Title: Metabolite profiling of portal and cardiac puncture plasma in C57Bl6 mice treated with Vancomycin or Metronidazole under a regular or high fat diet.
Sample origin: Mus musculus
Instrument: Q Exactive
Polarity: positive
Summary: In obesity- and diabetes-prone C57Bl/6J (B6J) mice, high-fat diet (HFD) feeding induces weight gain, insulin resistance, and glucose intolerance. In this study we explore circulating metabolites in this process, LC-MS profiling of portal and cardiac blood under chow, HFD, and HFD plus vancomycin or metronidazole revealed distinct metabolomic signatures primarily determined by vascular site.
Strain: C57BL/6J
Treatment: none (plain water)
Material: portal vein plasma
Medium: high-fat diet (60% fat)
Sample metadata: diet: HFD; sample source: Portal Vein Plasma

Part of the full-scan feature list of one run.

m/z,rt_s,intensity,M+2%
203.051,300,2.0e7,-
85.028,300,3.3e6,-
628.533,300,8.5e6,-
79.021,300,5.7e8,-
627.529,301,2.0e7,-
79.021,305,3.9e8,-
603.530,305,3.1e6,15
79.021,307,2.8e8,-
81.016,308,1.3e7,-
79.021,309,2.3e8,-
79.021,310,2.2e8,-
81.016,310,1.2e7,-
257.072,315,1.3e7,-
79.021,318,1.4e8,-
79.021,322,1.1e8,-
79.021,323,9.6e7,-
79.021,326,9.0e7,-
244.077,327,4.3e6,1
776.551,330,6.0e6,-
752.551,331,4.0e6,-
748.520,331,5.1e6,-
79.021,333,5.9e7,-
79.021,333,6.1e7,-
778.566,333,4.0e6,-
326.375,334,2.0e7,3
766.529,334,3.7e6,-
768.546,334,5.9e6,12
764.515,335,7.2e6,-
754.567,335,3.1e6,-
360.359,336,5.3e6,4
79.021,337,5.5e7,-
298.344,337,5.8e6,2
79.021,338,5.3e7,-
744.547,338,6.4e6,16
332.328,339,2.4e7,3
79.021,340,5.2e7,-
79.021,342,5.0e7,-
304.297,342,4.5e6,2
79.021,343,5.0e7,-
79.021,347,4.7e7,-
